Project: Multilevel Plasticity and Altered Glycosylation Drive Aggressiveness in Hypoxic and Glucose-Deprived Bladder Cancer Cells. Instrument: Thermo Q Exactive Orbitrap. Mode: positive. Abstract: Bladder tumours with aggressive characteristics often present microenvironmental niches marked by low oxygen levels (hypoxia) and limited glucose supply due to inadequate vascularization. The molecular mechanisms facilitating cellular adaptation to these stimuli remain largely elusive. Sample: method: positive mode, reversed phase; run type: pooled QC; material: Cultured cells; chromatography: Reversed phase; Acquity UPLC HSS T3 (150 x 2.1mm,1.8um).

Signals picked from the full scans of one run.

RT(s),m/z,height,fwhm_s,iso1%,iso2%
591,508.3761,3.3e5,12,26,-
591,407.2790,2.5e5,7,-,-
591,730.5364,2.0e5,112,-,-
591,702.5615,1.2e5,53,-,-
591,184.0732,1.1e5,68,-,-
591,429.2608,9.4e4,5,-,-
591,285.2422,7.3e4,18,-,-
591,719.5757,7.3e4,131,-,-
591,157.1047,5.3e4,76,-,-
591,539.5383,5.2e4,89,-,-
593,720.5872,9.5e4,79,-,-
593,708.5430,4.2e4,18,-,-
593,102.1558,3.5e4,10,-,-
594,510.3928,9.1e4,15,-,-
594,763.5926,6.9e4,103,-,-
594,121.9664,4.3e4,20,-,-
596,716.5566,5.7e4,79,-,-
596,193.1588,5.7e4,31,-,-
597,371.1012,1.4e5,5,-,-
597,198.1490,1.1e5,5,-,-
597,183.1381,5.7e4,18,-,-
597,835.6016,5.1e4,14,-,-
597,377.3260,4.3e4,11,-,-
597,525.5231,3.9e4,22,-,-
598,445.1199,2.3e5,5,-,-
598,480.1571,1.9e5,5,-,-
598,718.5724,1.4e5,133,-,-
598,297.0823,1.4e5,5,-,-
598,326.3052,8.8e4,5,-,-
598,509.4913,7.3e4,135,-,-
598,307.2629,4.9e4,30,-,-
600,701.5574,2.8e5,54,-,-
600,707.5400,1.6e5,132,-,-
600,84.5090,9.1e4,87,-,-
600,692.5569,6.2e4,91,-,-
600,807.5700,5.9e4,69,-,-
600,658.5088,5.3e4,18,-,-
600,540.5506,5.0e4,61,-,-
600,705.5264,4.8e4,34,-,-
600,124.0759,4.7e4,11,-,-
600,174.1356,4.7e4,29,-,-
600,578.5660,4.3e4,11,-,-
600,81.3944,4.2e4,44,-,-
600,78.1745,4.0e4,26,-,-
601,522.5031,1.5e5,176,-,-
601,731.5396,8.7e4,119,-,-
601,834.5978,8.2e4,211,-,-
601,574.5338,6.5e4,114,-,-
601,84.5081,5.7e4,124,-,-
601,229.1992,5.2e4,14,-,-
601,721.5907,4.9e4,26,-,-
601,811.6015,4.6e4,57,-,-
601,479.4442,4.5e4,29,-,-
601,125.0000,4.3e4,12,-,-
601,84.6205,4.1e4,29,-,-
602,773.5861,7.5e4,210,-,-
602,781.5545,6.9e4,92,-,-
602,114.0593,3.8e4,19,-,-
604,301.2371,1.6e5,18,-,-
605,415.0423,7.4e4,12,-,-
605,101.0795,4.5e4,15,-,-
606,505.4599,4.4e4,19,-,-
608,200.1645,3.5e5,8,-,-
608,216.1594,1.3e5,7,-,-
608,283.2630,7.6e4,73,-,-
608,170.1539,7.0e4,202,-,-
609,259.1903,4.3e4,14,-,-
609,575.5205,4.2e4,5,-,-
609,178.1590,4.1e4,16,-,-
609,102.1559,3.6e4,8,-,-
611,747.6072,9.1e4,125,-,-
611,86.0971,5.7e4,33,-,-
611,311.2942,5.5e4,7,-,-
612,748.5756,5.0e4,64,-,-
613,273.1670,1.9e5,76,-,-
613,321.2059,1.2e5,5,-,-
613,371.3154,4.3e4,15,-,-
613,185.1149,4.0e4,10,-,-
615,271.1878,2.2e5,45,-,-
615,245.1359,1.5e5,31,-,-
616,136.0161,1.9e5,34,-,-
616,190.1590,8.9e4,558,-,-
616,447.3468,6.2e4,31,-,-
616,229.1408,6.0e4,27,-,-
616,174.0668,5.4e4,38,-,-
616,193.1434,4.0e4,8,-,-
617,531.2741,2.5e5,4,-,-
617,578.5659,5.7e4,16,-,-
617,750.5406,4.9e4,11,-,-
617,380.3376,4.5e4,19,-,-
619,510.5033,1.4e5,188,-,-
619,532.4874,1.0e5,178,-,-
620,470.4722,1.7e5,237,-,-
620,538.5343,1.5e5,140,-,-
620,562.5338,9.8e4,151,-,-
620,677.5573,6.5e4,38,-,-
621,496.4877,1.9e5,178,41,-
621,536.5185,1.4e5,174,-,-
621,526.5344,9.3e4,148,-,-
621,564.5497,9.3e4,123,48,-
621,576.5494,7.6e4,128,-,-
621,544.4874,6.5e4,137,-,-
621,129.1105,4.3e4,11,-,-
623,534.5029,1.4e5,142,-,-
623,333.2996,1.0e5,9,-,-
623,483.4752,8.9e4,187,-,-
623,560.5182,8.1e4,115,-,-
623,206.0998,5.3e4,38,-,-
623,300.2015,3.8e4,8,-,-
624,550.5342,1.5e5,147,-,-
624,524.5187,1.5e5,161,-,-
624,548.5184,1.2e5,151,-,-
624,311.2577,1.2e5,18,-,-
624,136.0050,9.9e4,19,-,-
624,552.5503,7.9e4,122,-,-
624,523.5066,5.7e4,5,-,-
625,508.4878,1.8e5,184,-,-
625,297.2788,6.4e4,22,-,-
625,354.3364,5.7e4,5,-,-
627,134.0604,4.3e4,28,-,-
628,480.4562,2.2e5,226,-,-
628,494.4720,2.1e5,202,43,-
628,484.4878,1.7e5,191,-,-
628,520.4876,1.6e5,179,33,-
628,498.5036,1.0e5,161,-,-
628,546.5028,9.7e4,146,-,-
628,516.4561,7.9e4,237,-,-
628,540.5524,5.1e4,11,-,-
628,558.5025,5.1e4,22,-,-
630,466.4406,1.5e5,275,43,-
630,664.3927,1.5e5,7,-,-
630,270.3154,1.1e5,72,-,-
630,534.4584,5.4e4,8,-,-
631,136.0159,3.5e5,19,-,-
631,518.4720,1.3e5,190,-,-
631,502.4407,9.2e4,158,-,-
631,530.4717,7.0e4,166,-,-
631,571.5300,6.4e4,19,-,-
631,137.1070,4.8e4,11,-,-
632,506.4721,1.8e5,201,38,-
632,259.1904,1.7e5,11,-,-
632,337.2349,1.3e5,11,-,-
632,136.0022,1.0e5,11,-,-
632,493.4598,7.1e4,252,-,-
632,471.4753,6.7e4,169,-,-
632,159.1573,6.5e4,112,-,-
632,431.3519,5.7e4,28,-,-
634,403.3052,2.3e5,5,-,-
634,425.2872,2.3e5,5,-,-
634,620.3665,1.2e5,5,-,-
634,480.5136,7.9e4,52,-,-
634,485.4908,6.6e4,111,-,-
635,472.4879,9.7e4,134,-,-
635,479.4443,6.3e4,26,-,-
635,549.4294,5.1e4,9,-,-
635,150.0309,4.6e4,5,-,-
636,482.4720,2.0e5,207,-,-
636,468.4563,2.0e5,308,40,-
636,504.4561,1.3e5,198,-,-
636,170.1732,1.0e5,246,-,-
636,306.2425,8.0e4,370,-,-
636,391.2031,6.0e4,7,-,-
636,589.4996,5.5e4,19,-,-
636,500.4255,5.4e4,27,-,-
638,336.3260,2.0e5,7,-,-
638,176.1351,6.6e4,136,-,-
638,569.5141,5.9e4,30,-,-
638,562.5558,5.8e4,20,-,-
638,171.0993,5.1e4,23,-,-
639,284.2947,2.4e5,7,-,-
639,190.1261,1.5e5,345,-,-
639,456.4563,1.5e5,280,-,-
639,123.0554,7.9e4,392,-,-
640,458.4720,1.1e5,171,-,-
640,512.5191,8.4e4,151,-,-
640,151.0368,6.3e4,27,-,-
640,534.5332,5.5e4,8,-,-
640,184.0733,5.1e4,11,-,-
642,137.0186,2.2e5,313,-,-
642,188.1433,7.9e4,385,-,-
642,149.9884,6.2e4,50,-,-
642,426.4092,6.0e4,54,-,-
642,175.0814,5.5e4,80,-,-
643,136.0380,2.7e5,19,-,-
643,436.3936,1.3e5,263,-,-
643,612.1614,9.0e4,9,-,-
644,152.0329,3.5e5,316,-,-
644,449.3972,6.2e4,8,-,-
644,103.0951,5.9e4,23,-,-
644,165.1136,5.7e4,9,-,-
644,154.1227,5.6e4,32,-,-
644,155.1067,5.2e4,8,-,-
646,94.0657,3.3e5,803,-,-
646,193.1588,3.3e5,9,-,-
646,408.3083,2.4e5,5,-,-
646,214.1801,1.4e5,7,-,-
646,150.0861,6.3e4,235,-,-
646,213.0232,6.1e4,32,-,-
646,505.4599,5.5e4,28,-,-
646,535.5447,5.4e4,20,-,-
646,121.0652,5.2e4,15,-,-
647,106.0656,3.4e5,849,-,-
647,118.1059,2.5e5,331,-,-
647,136.0040,2.2e5,20,-,-
647,478.4407,1.5e5,228,-,-
647,170.1539,1.2e5,8,-,-
647,430.4406,9.2e4,85,-,-
647,116.0709,6.7e4,54,-,-
647,137.1070,5.7e4,11,-,-
647,150.0434,5.6e4,12,-,-
648,193.0875,1.9e5,335,-,-
648,123.0919,1.8e5,350,-,-
648,462.4093,1.3e5,281,-,-
648,136.0318,9.7e4,13,-,-
648,514.4411,5.7e4,25,-,-
650,313.2735,1.2e5,12,-,-
650,434.3778,8.0e4,263,-,-
650,109.0845,7.0e4,166,-,-
650,148.1121,6.3e4,146,-,-
651,543.3824,2.2e5,5,-,-
651,172.1525,7.0e4,366,-,-
651,542.4970,5.4e4,26,-,-
652,256.2269,9.9e4,11,-,-
652,121.9663,6.4e4,48,-,-
652,85.0848,5.9e4,17,-,-
652,105.9541,5.4e4,27,-,-
654,700.5706,2.0e5,11,-,-
654,151.1119,6.3e4,60,-,-
654,214.0157,6.2e4,35,-,-
655,452.3943,1.5e5,5,-,-
655,408.3682,1.3e5,5,-,-
655,364.3419,1.3e5,5,-,-
655,438.4094,1.1e5,212,-,-
655,133.1014,9.8e4,62,-,-
655,493.4417,7.1e4,290,-,-
656,211.1692,2.8e5,8,-,-
656,163.1481,2.2e5,9,-,-
656,175.1481,2.1e5,8,-,-
656,181.1586,2.1e5,11,-,-
656,227.1640,1.2e5,5,-,-
656,216.1747,7.9e4,519,-,-
656,86.0971,6.6e4,38,-,-
656,105.0703,6.2e4,13,-,-
656,463.4129,5.6e4,30,-,-
656,150.0311,5.0e4,16,-,-
658,544.4629,2.9e5,303,-,-
658,454.4405,1.3e5,238,-,-
658,446.3780,9.4e4,195,-,-
658,488.4250,9.2e4,227,-,-
658,688.1975,8.7e4,270,-,-
658,486.4096,8.1e4,304,-,-
658,130.0435,6.0e4,99,-,-
658,470.3784,5.0e4,5,-,-
658,130.1643,4.9e4,16,-,-
659,349.2372,3.2e5,12,19,-
659,134.0636,3.1e5,351,-,-
659,497.4562,2.4e5,5,-,-
659,582.4777,2.0e5,307,-,-
659,510.4786,1.9e5,148,-,-
659,490.4406,1.4e5,246,38,-
659,448.3936,1.3e5,313,-,-
659,144.1747,1.3e5,365,-,-
659,621.5043,9.9e4,305,-,-
659,442.4405,9.8e4,273,-,-
659,623.5196,8.7e4,302,-,-
659,458.3779,8.2e4,235,-,-
659,530.4473,7.9e4,196,-,-
659,515.4831,7.5e4,36,-,-
659,424.3935,7.3e4,228,-,-
659,440.4251,6.9e4,161,-,-
659,150.0434,6.1e4,24,-,-
659,111.0669,5.8e4,11,-,-
659,484.3940,5.8e4,55,-,-
659,125.0599,5.2e4,9,-,-
659,130.1196,5.1e4,13,-,-
660,98.0718,2.9e5,355,-,-
660,593.4742,2.5e5,315,48,-
660,172.1155,2.1e5,11,-,-
660,541.4431,1.8e5,259,-,-
660,460.3936,1.3e5,289,-,-
660,505.4424,9.0e4,171,-,-
660,569.5297,6.8e4,137,-,-
660,151.0368,6.3e4,129,-,-
660,481.4411,6.1e4,17,-,-
660,174.0894,6.1e4,13,-,-
660,123.0808,6.0e4,9,-,-
660,129.1105,5.9e4,39,-,-
660,635.5199,5.8e4,29,-,-
662,579.4585,2.2e5,311,44,-
662,507.5133,2.0e5,304,44,-
662,531.5133,1.8e5,311,-,-
662,492.4562,1.8e5,230,-,-
662,566.4968,1.6e5,304,-,-
662,544.5128,1.3e5,312,-,-
662,553.4986,1.3e5,305,-,-
662,474.4096,1.0e5,269,-,-
662,481.4597,8.9e4,166,-,-
662,520.5173,8.5e4,155,-,-
662,589.4989,7.9e4,281,-,-
662,720.5515,6.2e4,13,-,-
662,457.4596,6.0e4,74,-,-
662,137.1325,5.8e4,40,-,-
662,300.2017,4.8e4,13,-,-
663,512.4940,1.4e5,255,-,-
663,505.4975,1.2e5,94,-,-
663,603.4583,5.6e4,28,-,-
664,533.2798,2.6e5,4,-,-
664,563.4839,8.5e4,173,-,-
664,575.4841,7.2e4,293,-,-
664,493.4968,5.8e4,44,-,-
664,371.3156,5.4e4,28,-,-
664,601.4997,5.3e4,13,-,-
666,533.5289,1.7e5,304,-,-
666,109.0764,1.5e5,319,-,-
666,476.4251,1.2e5,168,-,-
666,444.4562,1.1e5,262,-,-
666,522.5337,5.9e4,7,-,-
666,130.1986,4.9e4,8,-,-
667,508.4637,1.2e5,193,-,-
668,663.4524,2.9e5,44,47,-
668,612.1618,2.7e5,11,58,37
668,170.0964,2.2e5,324,-,-
668,136.0382,2.0e5,13,-,-
668,579.5157,9.5e4,308,-,-
668,75.1005,5.4e4,13,-,-
668,537.1657,5.2e4,19,-,-
668,551.4274,5.2e4,16,-,-
670,567.4585,3.4e5,315,-,-
670,607.4894,1.5e5,307,40,-
670,495.4581,1.3e5,204,-,-
670,464.4252,1.3e5,308,-,-
670,680.4789,1.2e5,43,45,-
670,452.4250,1.1e5,251,-,-
670,111.0206,9.8e4,59,-,-
670,183.0127,9.6e4,313,-,-
670,472.3939,9.3e4,303,-,-
670,527.4825,7.4e4,285,-,-
670,564.4830,5.6e4,11,-,-
670,154.1228,5.3e4,12,-,-
671,556.5121,1.8e5,312,-,-
671,450.4093,1.4e5,301,-,-
671,184.0052,8.7e4,315,-,-
671,551.4838,8.5e4,155,-,-
671,90.0920,5.1e4,11,-,-
671,189.1103,4.4e4,12,-,-
673,568.5116,2.8e5,313,-,-
673,687.1996,1.7e5,266,-,-
673,553.4431,1.3e5,234,37,-
673,554.4970,1.3e5,296,-,-
673,536.5408,7.9e4,305,-,-
673,628.5116,6.3e4,24,-,-
673,576.4829,6.2e4,187,-,-
674,136.0041,2.3e5,9,-,-
674,591.4580,1.2e5,313,-,-
675,507.4590,3.3e5,262,-,-
675,532.4626,2.8e5,265,-,-
675,130.1228,1.3e5,51,-,-
675,565.4984,1.3e5,302,-,-
675,541.4978,1.3e5,307,-,-
675,517.4432,1.2e5,243,-,-
675,756.5511,1.0e5,214,-,-
675,701.5571,8.1e4,117,-,-
675,204.1020,6.1e4,46,-,-
675,503.4818,5.8e4,19,-,-
675,130.1985,4.6e4,7,-,-
676,609.5049,1.5e5,300,-,-
676,568.4623,1.4e5,313,-,-
676,538.5541,8.9e4,315,-,-
676,542.4473,7.7e4,165,-,-
676,159.1572,6.8e4,68,-,-
676,143.1066,6.1e4,13,-,-
676,178.1589,4.9e4,21,-,-
678,136.0319,1.9e5,8,-,-
678,270.3154,8.8e4,25,-,-
678,174.1199,5.2e4,17,-,-
678,150.0311,4.9e4,13,-,-
679,497.4745,2.5e5,234,34,-
679,517.4978,1.1e5,280,-,-
679,148.0249,5.8e4,35,-,-
679,757.5543,5.5e4,26,-,-
681,570.4779,3.3e5,312,-,-
681,580.5116,2.8e5,315,-,-
681,529.4434,1.8e5,239,-,-
681,165.0562,1.1e5,315,-,-
681,605.4740,1.1e5,308,-,-
681,240.1804,6.5e4,109,-,-
681,121.0651,6.1e4,46,-,-
681,587.4840,5.3e4,13,-,-
682,136.0047,2.6e5,9,-,-
682,550.5541,9.9e4,293,-,-
682,213.0232,6.6e4,31,-,-
682,90.0749,5.2e4,17,-,-
682,166.0486,4.4e4,16,-,-
683,519.5133,2.1e5,312,-,-
683,758.2194,1.5e5,297,-,-
683,529.4981,1.3e5,313,-,-
683,767.5748,1.2e5,136,-,-
683,577.4988,1.0e5,298,-,-
683,479.4444,5.6e4,58,-,-
683,137.1069,5.5e4,32,-,-
